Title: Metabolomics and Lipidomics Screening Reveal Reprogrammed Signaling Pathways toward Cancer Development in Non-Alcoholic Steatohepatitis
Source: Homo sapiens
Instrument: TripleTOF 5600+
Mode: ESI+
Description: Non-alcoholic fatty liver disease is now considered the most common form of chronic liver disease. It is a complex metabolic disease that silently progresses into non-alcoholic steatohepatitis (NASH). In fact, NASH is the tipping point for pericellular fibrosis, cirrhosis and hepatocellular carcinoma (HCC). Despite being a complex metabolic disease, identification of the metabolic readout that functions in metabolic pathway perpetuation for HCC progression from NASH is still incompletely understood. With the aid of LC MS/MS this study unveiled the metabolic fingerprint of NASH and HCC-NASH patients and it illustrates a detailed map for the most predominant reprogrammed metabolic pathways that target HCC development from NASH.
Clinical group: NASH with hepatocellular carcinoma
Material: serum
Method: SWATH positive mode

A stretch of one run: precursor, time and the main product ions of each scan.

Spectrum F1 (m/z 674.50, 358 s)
over 60% | 341.0173, 429.0939, 430.0940, 651.2351
25 to 60% | 112.8986, 207.0276, 221.0803, 281.0552, 355.0694, 431.0836, 554.5309, 652.2369, 655.3633, 661.4276
5 to 25% | 432.1006, 653.2075, 654.2980, 656.2501

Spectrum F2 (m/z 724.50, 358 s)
over 60% | 721.3348
25 to 60% | 112.8927, 114.8900, 241.9888, 425.3751, 455.3591, 467.3681, 650.5249, 670.6911, 678.6656, 701.2108, 701.9514, 707.3046, 708.0034, 708.1687, 708.5242, 708.9999, 716.3473

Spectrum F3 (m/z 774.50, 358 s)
over 60% | 112.8955, 758.2214, 759.2270, 760.2246
25 to 60% | 211.0897, 282.0536, 760.3475, 761.2529, 761.3337, 762.3387, 768.6796, 769.8857
5 to 25% | 752.3795, 754.6279, 755.6990, 756.3669, 759.6874, 769.2145

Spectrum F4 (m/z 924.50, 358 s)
over 60% | 740.2743, 871.3579, 872.3128, 902.4013, 908.2214, 909.2653
25 to 60% | 114.8902, 612.2308, 742.3032, 836.3823, 870.3119, 906.2420, 907.4060, 910.2025, 910.3301, 913.1849, 913.9703, 922.3461

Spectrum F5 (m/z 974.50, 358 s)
over 60% | 944.3538, 966.3458, 967.3380
25 to 60% | 968.3253
5 to 25% | 307.9236, 740.2961, 911.3423, 932.9730, 945.3660, 961.3970, 962.0802, 963.4824, 964.2453, 964.8593, 968.4202, 968.7863, 969.3565, 971.0369

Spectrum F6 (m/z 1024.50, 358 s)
over 60% | 1011.3301, 1016.9983, 1022.2449
25 to 60% | 112.8932, 803.3954, 890.2728, 892.2965, 978.6649, 985.8972, 1002.2647, 1004.2919, 1009.3232, 1012.4528, 1018.2443, 1020.3633, 1021.3966
5 to 25% | 612.6147, 1010.4874

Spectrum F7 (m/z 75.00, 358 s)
over 60% | 59.0487
5 to 25% | 51.0230, 53.0027, 53.0417, 55.0540, 56.0495, 60.0493, 61.0402, 65.0371, 69.0444, 72.0477
up to 5% | 55.9364, 57.0551

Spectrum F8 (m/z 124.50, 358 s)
over 60% | 118.0863
25 to 60% | 58.0643
5 to 25% | 55.0537, 59.0488, 59.0722, 65.0381, 70.0658, 72.0800, 73.0644, 77.0375, 79.0538, 84.0436, 91.0525, 93.0679, 100.0756, 103.0543, 120.0822, 121.0288

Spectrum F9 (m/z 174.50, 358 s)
over 60% | 120.0787, 127.1215, 133.0631
25 to 60% | 70.0634, 86.0948, 103.0510, 105.0677, 138.0632, 162.1113, 163.0575
5 to 25% | 59.0588, 79.0525, 112.0730, 121.0817, 132.1008, 135.0438, 137.0831, 149.0225

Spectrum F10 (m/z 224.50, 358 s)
over 60% | 160.0745
25 to 60% | 149.0211, 198.0766, 205.1583, 218.1255
5 to 25% | 69.0712, 115.0516, 133.0867, 152.0684, 159.0663, 161.0777, 165.0546, 170.0789, 181.0748, 185.1017, 195.1206, 217.1069, 220.1832

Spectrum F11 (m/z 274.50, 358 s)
over 60% | 149.0234
5 to 25% | 150.0266, 205.0854, 261.0946
up to 5% | 57.0697, 120.0802, 121.0299, 148.1111, 150.0781, 163.0948, 173.0733, 182.0790, 193.0879, 219.1257, 253.1271, 258.1082, 262.0363, 263.0966

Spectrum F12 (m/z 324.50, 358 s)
over 60% | 189.0252, 259.0807
25 to 60% | 155.0367, 301.1321, 305.1236, 321.1008
5 to 25% | 152.0733, 180.0816, 260.0805, 283.1576, 293.1313, 302.1431, 312.0995, 315.1075, 317.1040, 319.1121, 321.1450, 322.1681

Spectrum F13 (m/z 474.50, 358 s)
over 60% | 341.0197, 429.0880, 445.1197, 446.1256, 471.1951
25 to 60% | 147.0661, 207.0340, 221.0864, 281.0506, 342.0206, 369.1275, 430.0913, 447.1148
5 to 25% | 295.1077, 431.0851, 459.1618, 462.1492, 472.2081

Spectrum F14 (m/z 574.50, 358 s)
over 60% | 221.0871, 284.2880, 557.2516, 559.2778, 560.2325, 567.1996, 570.4162
25 to 60% | 112.8974, 313.2692, 371.1174, 541.1409, 544.6320, 551.2108, 555.0612, 556.3452, 564.2878, 569.2059, 571.2428

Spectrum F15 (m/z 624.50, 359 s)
over 60% | 610.1804, 611.1828
25 to 60% | 355.0720, 612.1794
5 to 25% | 221.0849, 281.0471, 356.0736, 357.0746, 523.2623, 609.7925, 611.0916, 612.5168, 613.1796, 614.1889, 614.5681, 615.1830, 617.3981, 618.2256

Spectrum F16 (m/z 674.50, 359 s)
over 60% | 429.0877
25 to 60% | 221.0815, 341.0137, 430.0813, 651.2374, 655.3270, 655.3772, 666.3204, 668.2356, 670.3210
5 to 25% | 342.0136, 355.0641, 431.0862, 580.2156, 593.2072, 643.4055, 652.2405, 670.7130

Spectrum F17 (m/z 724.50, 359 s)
over 60% | 112.8941, 114.8921, 439.3645, 712.1956, 713.2394, 721.8376
25 to 60% | 302.7490, 399.9096, 467.3689, 496.6891, 519.1288, 579.5354, 689.6437, 702.0225, 702.4117, 718.1946, 721.3474, 722.5671

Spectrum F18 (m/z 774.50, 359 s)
over 60% | 758.2394, 759.2338
25 to 60% | 112.8946, 760.2181, 761.2101, 763.6355
5 to 25% | 114.8944, 211.0856, 221.0970, 281.0568, 307.9286, 429.1036, 479.3810, 711.5400, 758.3645, 758.9947, 768.2670, 768.6898

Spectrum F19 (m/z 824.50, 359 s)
over 60% | 551.5154, 732.4363, 811.3526, 814.3895
25 to 60% | 112.8973, 274.0879, 355.0723, 429.0939, 690.2966, 786.5368, 804.4926, 804.5726, 805.1015, 805.4702, 809.8609, 813.2081, 815.8601, 816.5541

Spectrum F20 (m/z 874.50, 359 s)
over 60% | 854.5482, 857.9184
25 to 60% | 112.8943, 422.2149, 498.5855, 554.9301, 579.5059, 714.4775, 804.3564, 850.7709, 852.2928, 852.8253, 853.7971
5 to 25% | 211.0938, 292.1061, 551.4888, 575.4968, 748.3795

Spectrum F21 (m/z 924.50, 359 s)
over 60% | 740.2761, 854.2675, 870.2941, 902.8017
25 to 60% | 112.8942, 860.7933, 892.2501, 906.2604, 907.2540, 907.4073, 907.8923, 908.2535, 909.2558, 910.2285, 913.7227, 918.3859, 921.7914, 921.9446

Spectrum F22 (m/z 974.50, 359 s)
over 60% | 944.3663, 945.3506, 966.3333, 967.3381
25 to 60% | 945.4047, 946.3621, 968.3289, 969.3566, 971.4285, 972.0405
5 to 25% | 112.8904, 770.5233, 886.1019, 938.3295, 955.1019, 955.4598, 955.5165, 967.3742

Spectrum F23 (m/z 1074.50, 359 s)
over 60% | 1053.1106, 1061.3484, 1061.9700
25 to 60% | 860.3500, 916.3713, 1048.5236, 1056.2568, 1058.6265, 1063.5947, 1066.0095, 1069.0687
5 to 25% | 112.8983, 284.9411, 337.9662, 988.2131, 1056.3486, 1069.8123, 1070.2002

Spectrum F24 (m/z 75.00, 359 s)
over 60% | 59.0487
5 to 25% | 53.0008, 56.0479, 58.0651, 60.0482, 61.0357, 65.0363, 69.0454, 70.0636
up to 5% | 50.0151, 53.0393, 55.0532, 64.0084, 66.0400, 71.0469

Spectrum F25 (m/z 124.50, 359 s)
over 60% | 58.0659, 118.0846
25 to 60% | 59.0485
5 to 25% | 59.0720, 65.0385, 70.0654, 72.0800, 73.0632, 77.0393, 81.0673, 91.0537, 100.0741, 103.0525, 106.0649, 117.0658, 119.0919, 121.0299, 122.0550

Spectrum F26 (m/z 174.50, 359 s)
over 60% | 86.0950, 120.0796, 127.1217, 133.0634
25 to 60% | 70.0641, 103.0528, 105.0684, 126.0902, 138.0643, 162.1098, 163.0522
5 to 25% | 69.0688, 97.0632, 132.0990, 135.0434, 149.0223, 155.1156, 156.0996

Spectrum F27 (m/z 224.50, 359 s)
over 60% | 160.0731
25 to 60% | 149.0206, 165.0538, 185.1010, 198.0749, 205.1564, 217.1019, 218.1270
5 to 25% | 69.0692, 115.0535, 159.0642, 161.0771, 163.0938, 170.0789, 173.1281, 195.1207, 220.1792, 222.1135

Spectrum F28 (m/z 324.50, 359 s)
over 60% | 155.0373, 189.0255
25 to 60% | 259.0781
5 to 25% | 71.0593, 87.0428, 110.0705, 165.0722, 173.1274, 180.0871, 197.9266, 293.1143, 301.1318, 305.1116, 306.1198, 317.1009, 321.0931, 321.1548, 322.1827

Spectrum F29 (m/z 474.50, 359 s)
over 60% | 341.0230, 429.0879, 445.1206
25 to 60% | 147.0645, 221.0854, 342.0181, 369.1190, 430.0884, 446.1257, 447.1172, 471.1977
5 to 25% | 207.0350, 281.0503, 295.1069, 343.0164, 431.0901, 462.1377, 463.1631

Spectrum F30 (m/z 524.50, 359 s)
over 60% | 281.0503
25 to 60% | 338.0544, 503.1115, 519.1362
5 to 25% | 147.0660, 221.0832, 259.0763, 282.0537, 283.0493, 299.0633, 341.0152, 369.1190, 415.0353, 416.0479, 504.1126, 506.3275, 520.1440, 521.1487
